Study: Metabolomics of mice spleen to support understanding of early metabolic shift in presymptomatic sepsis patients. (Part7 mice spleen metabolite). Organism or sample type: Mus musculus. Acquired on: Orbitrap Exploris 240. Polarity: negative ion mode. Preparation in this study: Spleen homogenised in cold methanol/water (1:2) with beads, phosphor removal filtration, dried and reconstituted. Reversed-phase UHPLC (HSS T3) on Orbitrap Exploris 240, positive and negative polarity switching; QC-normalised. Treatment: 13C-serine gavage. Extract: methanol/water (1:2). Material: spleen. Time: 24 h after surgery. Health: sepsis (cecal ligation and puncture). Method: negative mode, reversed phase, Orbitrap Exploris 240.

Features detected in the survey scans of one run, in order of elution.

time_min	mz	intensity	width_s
1.70	127.870	5.6e5	10
1.70	129.936	3.8e5	3
1.70	207.837	3.5e5	11
1.70	205.840	3.4e5	10
1.70	116.929	2.7e5	47
1.70	144.923	1.8e5	3
1.70	460.205	1.8e5	4
1.70	161.850	1.4e5	10
1.70	163.847	1.4e5	11
1.70	173.926	1.4e5	4
1.70	209.834	1.3e5	10
1.70	197.808	1.0e5	11
1.70	129.867	9.6e4	10
1.70	85.947	9.5e4	3
1.70	101.934	7.6e4	4
1.70	195.811	7.4e4	11
1.70	115.921	6.9e4	3
1.70	293.885	6.8e4	10
1.72	270.911	2.0e5	3
1.72	146.046	1.4e5	4
1.72	272.908	1.4e5	3
1.72	280.939	1.2e5	4
1.72	187.874	1.1e5	9
1.72	238.875	7.9e4	10
1.72	290.968	7.8e4	4
1.72	234.934	6.8e4	4
1.74	197.902	3.7e5	10
1.74	219.863	1.2e5	10
1.74	511.793	1.1e5	11
1.74	307.856	9.9e4	13
1.74	153.913	9.5e4	10
1.74	465.787	8.8e4	11
1.74	189.870	7.6e4	11
1.74	213.873	6.6e4	11
1.75	132.868	4.9e5	5
1.75	201.136	4.4e5	3
1.75	102.949	2.8e5	13
1.75	136.863	1.7e5	6
1.75	179.936	1.1e5	12
1.75	223.902	9.1e4	11
1.75	248.904	6.3e4	11
1.76	134.865	4.4e5	5
1.76	155.874	2.2e5	6
1.76	163.941	1.6e5	11
1.76	157.872	1.5e5	5
1.76	180.900	1.3e5	7
1.76	170.871	1.2e5	20
1.77	229.874	2.0e5	11
1.77	219.845	1.7e5	11
1.77	185.093	1.4e5	4
1.77	136.910	1.2e5	7
1.77	221.843	1.2e5	11
1.77	336.859	1.1e5	7
1.77	256.955	9.0e4	8
1.77	172.868	7.9e4	20
1.77	231.871	7.5e4	11
1.77	344.866	7.2e4	7
1.77	154.947	7.1e4	50
1.79	198.936	4.6e5	56
1.79	375.037	1.8e5	3
1.79	365.008	1.6e5	3
1.79	239.903	1.5e5	11
1.79	126.881	1.4e5	16
1.79	199.899	1.3e5	10
1.79	354.979	1.2e5	3
1.79	180.973	1.0e5	13
1.79	187.861	8.8e4	5
1.79	356.976	8.1e4	3
1.79	257.914	7.8e4	13
1.80	101.941	1.3e5	26
1.81	143.935	1.1e5	19
1.81	342.088	7.6e4	3
1.81	748.397	7.5e4	3
1.82	251.973	3.0e5	3
1.82	517.134	1.4e5	3
1.82	407.016	1.3e5	3
1.82	373.927	1.2e5	3
1.82	252.962	9.5e4	4
1.82	251.115	9.2e4	3
1.82	232.041	8.6e4	3
1.82	429.058	8.0e4	3
1.82	243.942	7.5e4	3
1.82	87.925	7.0e4	5
1.82	303.005	6.6e4	3
1.82	436.032	6.1e4	3
1.83	262.003	4.9e5	3
1.83	403.141	4.6e5	2
1.83	270.010	4.2e5	3
1.83	449.147	3.9e5	2
1.83	419.933	3.7e5	3
1.83	400.055	3.4e5	3
1.83	446.061	3.1e5	3
1.83	322.039	2.9e5	3
1.83	330.072	2.5e5	3
1.83	349.120	1.9e5	3
1.83	286.062	1.3e5	3
1.83	241.945	1.2e5	3
1.83	278.049	1.1e5	3
1.83	307.000	1.1e5	4
1.83	653.940	1.1e5	3
